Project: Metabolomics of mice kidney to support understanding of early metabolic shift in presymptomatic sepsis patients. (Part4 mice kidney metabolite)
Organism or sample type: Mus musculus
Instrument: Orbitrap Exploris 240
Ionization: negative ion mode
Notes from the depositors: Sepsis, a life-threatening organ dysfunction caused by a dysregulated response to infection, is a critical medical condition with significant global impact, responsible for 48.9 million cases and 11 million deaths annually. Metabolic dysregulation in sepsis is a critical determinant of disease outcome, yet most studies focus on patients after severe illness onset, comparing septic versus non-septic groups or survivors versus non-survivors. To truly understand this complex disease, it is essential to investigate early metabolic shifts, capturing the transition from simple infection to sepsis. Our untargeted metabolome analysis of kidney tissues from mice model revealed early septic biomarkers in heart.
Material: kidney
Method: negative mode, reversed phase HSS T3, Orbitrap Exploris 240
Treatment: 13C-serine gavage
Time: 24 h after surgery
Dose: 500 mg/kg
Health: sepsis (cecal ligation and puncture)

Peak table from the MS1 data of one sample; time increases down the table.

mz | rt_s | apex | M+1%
515.234 | 416 | 3.3e5 | 21
529.250 | 416 | 2.9e5 | 25
348.193 | 416 | 2.0e5 | 15
451.233 | 416 | 1.8e5 | -
415.256 | 416 | 1.6e5 | -
740.345 | 416 | 1.4e5 | 32
249.023 | 416 | 1.4e5 | -
464.237 | 416 | 1.2e5 | -
430.160 | 416 | 1.2e5 | -
447.246 | 416 | 1.1e5 | -
478.252 | 416 | 1.1e5 | 48
543.228 | 416 | 1.0e5 | -
662.329 | 416 | 9.8e4 | -
689.348 | 416 | 8.9e4 | -
474.190 | 416 | 8.9e4 | -
461.089 | 416 | 8.4e4 | -
600.290 | 416 | 8.2e4 | -
961.448 | 416 | 7.7e4 | 83
744.361 | 416 | 7.1e4 | -
461.262 | 416 | 6.6e4 | -
465.212 | 416 | 5.5e4 | -
358.198 | 417 | 2.5e5 | 20
547.239 | 417 | 2.3e5 | -
274.166 | 417 | 1.4e5 | -
469.223 | 417 | 1.2e5 | -
747.354 | 417 | 1.2e5 | 36
496.241 | 417 | 7.5e4 | 24
492.229 | 417 | 5.4e4 | -
384.175 | 417 | 1.6e5 | -
406.198 | 417 | 1.4e5 | -
333.178 | 417 | 7.6e4 | -
473.262 | 417 | 6.2e4 | -
306.159 | 417 | 5.7e4 | -
225.161 | 417 | 5.3e4 | -
270.182 | 417 | 5.3e4 | -
827.882 | 417 | 4.5e4 | -
563.234 | 418 | 3.2e5 | 29
202.108 | 418 | 2.1e5 | -
485.218 | 418 | 2.1e5 | 20
433.192 | 418 | 1.4e5 | -
362.208 | 418 | 1.4e5 | -
492.196 | 418 | 1.2e5 | -
495.246 | 418 | 1.2e5 | -
512.236 | 418 | 1.1e5 | -
660.337 | 418 | 1.0e5 | 47
506.212 | 418 | 8.8e4 | -
389.162 | 418 | 8.1e4 | -
795.437 | 418 | 6.6e4 | -
514.325 | 418 | 6.4e4 | -
598.308 | 418 | 4.9e4 | -
792.364 | 418 | 4.8e4 | 88
520.292 | 418 | 4.4e4 | -
364.188 | 419 | 3.5e5 | 20
413.277 | 419 | 2.8e5 | 25
498.221 | 419 | 2.5e5 | -
476.273 | 419 | 2.5e5 | 21
481.230 | 419 | 2.1e5 | 25
344.219 | 419 | 1.6e5 | 19
867.458 | 419 | 1.3e5 | -
391.199 | 419 | 1.2e5 | -
494.208 | 419 | 1.1e5 | -
472.260 | 419 | 8.3e4 | -
236.093 | 419 | 1.1e5 | -
478.181 | 419 | 7.8e4 | -
498.330 | 419 | 7.2e4 | -
399.262 | 419 | 5.7e4 | -
172.098 | 420 | 3.4e5 | -
456.233 | 420 | 3.4e5 | 25
334.177 | 420 | 1.8e5 | -
378.217 | 420 | 1.3e5 | -
127.076 | 420 | 1.3e5 | -
752.335 | 420 | 1.1e5 | 78
318.192 | 420 | 9.4e4 | -
199.043 | 420 | 8.6e4 | -
405.236 | 420 | 7.2e4 | -
196.025 | 420 | 6.7e4 | -
726.405 | 420 | 6.5e4 | -
103.040 | 420 | 6.2e4 | -
448.170 | 420 | 4.5e4 | -
350.151 | 421 | 2.1e5 | -
244.985 | 421 | 1.9e5 | -
180.989 | 421 | 1.1e5 | -
429.272 | 421 | 8.8e4 | -
443.288 | 421 | 6.3e4 | -
457.267 | 421 | 5.5e4 | -
163.040 | 421 | 5.4e4 | -
111.082 | 421 | 5.1e4 | -
403.200 | 421 | 4.7e4 | -
644.345 | 421 | 2.0e5 | -
406.235 | 421 | 1.0e5 | -
143.071 | 421 | 1.0e5 | -
529.250 | 421 | 9.7e4 | 30
415.256 | 421 | 6.8e4 | -
660.808 | 422 | 7.8e4 | 46
241.054 | 422 | 5.3e4 | -
137.024 | 422 | 4.9e4 | -
439.293 | 422 | 4.7e4 | -
488.205 | 423 | 1.8e5 | 31
559.242 | 423 | 6.8e4 | -
410.188 | 423 | 5.9e4 | -
157.087 | 423 | 8.1e4 | -
225.008 | 423 | 7.3e4 | -
334.036 | 423 | 5.3e4 | -
667.323 | 423 | 4.9e4 | -
201.113 | 423 | 4.8e4 | -
683.358 | 423 | 4.6e4 | -
631.346 | 423 | 4.4e4 | -
463.220 | 424 | 1.4e5 | -
376.224 | 424 | 1.4e5 | 23
392.183 | 424 | 1.1e5 | 20
499.239 | 424 | 8.1e4 | -
364.188 | 424 | 7.7e4 | -
514.325 | 424 | 7.4e4 | -
531.208 | 424 | 7.2e4 | -
624.323 | 424 | 6.3e4 | -
487.306 | 424 | 6.1e4 | -
421.223 | 424 | 5.8e4 | -
285.080 | 424 | 5.5e4 | -
497.335 | 424 | 5.3e4 | -
546.307 | 424 | 5.1e4 | -
431.251 | 424 | 5.1e4 | -
565.322 | 424 | 5.0e4 | -
405.214 | 425 | 9.6e4 | -
182.989 | 425 | 7.7e4 | -
217.108 | 425 | 7.3e4 | -
901.415 | 425 | 6.1e4 | 82
417.214 | 425 | 4.4e4 | -
230.986 | 425 | 1.3e5 | -
255.087 | 425 | 9.5e4 | -
754.406 | 425 | 6.5e4 | 111
348.193 | 425 | 6.5e4 | -
415.235 | 425 | 5.9e4 | -
470.299 | 425 | 4.8e4 | -
510.257 | 426 | 3.0e5 | 24
447.261 | 426 | 2.3e5 | 23
825.419 | 426 | 2.2e5 | 72
506.245 | 426 | 1.2e5 | 32
144.045 | 426 | 9.9e4 | -
378.203 | 426 | 8.8e4 | -
406.198 | 426 | 5.7e4 | -
662.317 | 426 | 4.9e4 | 77
412.187 | 426 | 4.8e4 | -
261.134 | 427 | 3.1e5 | -
227.093 | 427 | 2.9e5 | 11
578.280 | 427 | 6.6e4 | -
656.294 | 427 | 6.5e4 | -
541.285 | 428 | 1.7e5 | -
619.296 | 428 | 7.5e4 | -
697.394 | 428 | 7.3e4 | -
440.219 | 428 | 6.9e4 | -
463.270 | 428 | 6.8e4 | -
473.298 | 428 | 6.3e4 | 41
753.913 | 428 | 5.1e4 | -
443.288 | 429 | 6.6e4 | -
427.293 | 429 | 4.5e4 | -
627.298 | 429 | 1.3e5 | -
513.304 | 429 | 1.1e5 | -
549.282 | 429 | 7.8e4 | -
576.301 | 429 | 7.7e4 | -
243.124 | 429 | 6.1e4 | -
575.341 | 430 | 3.3e5 | 23
558.351 | 430 | 3.2e5 | 33
512.345 | 430 | 3.2e5 | 25
356.255 | 430 | 2.7e5 | 19
571.329 | 430 | 2.0e5 | -
498.330 | 430 | 1.9e5 | -
470.249 | 430 | 1.1e5 | 22
408.191 | 430 | 1.0e5 | -
435.210 | 430 | 8.8e4 | -
343.139 | 430 | 5.3e4 | -
908.456 | 430 | 4.7e4 | -
490.217 | 431 | 1.7e5 | -
781.908 | 431 | 4.7e4 | -
195.103 | 431 | 6.8e4 | -
151.113 | 431 | 6.5e4 | -
143.936 | 432 | 1.9e5 | -
207.931 | 432 | 1.5e5 | -
289.934 | 432 | 1.2e5 | -
219.952 | 432 | 1.1e5 | -
420.841 | 432 | 1.1e5 | -
498.785 | 432 | 1.1e5 | -
338.874 | 432 | 9.2e4 | -
131.952 | 432 | 8.7e4 | -
252.916 | 432 | 7.7e4 | -
527.270 | 432 | 7.3e4 | -
656.716 | 432 | 7.3e4 | -
158.908 | 432 | 6.9e4 | -
222.950 | 432 | 6.8e4 | -
303.913 | 432 | 6.7e4 | -
146.931 | 432 | 6.5e4 | -
91.912 | 432 | 5.9e4 | -
496.790 | 432 | 4.9e4 | -
309.857 | 432 | 4.8e4 | -
223.902 | 432 | 4.5e4 | -
103.920 | 432 | 4.4e4 | -
529.249 | 433 | 9.7e4 | -
415.256 | 433 | 5.5e4 | -
413.277 | 433 | 4.6e4 | -
451.233 | 433 | 4.5e4 | -
677.336 | 433 | 5.9e4 | -
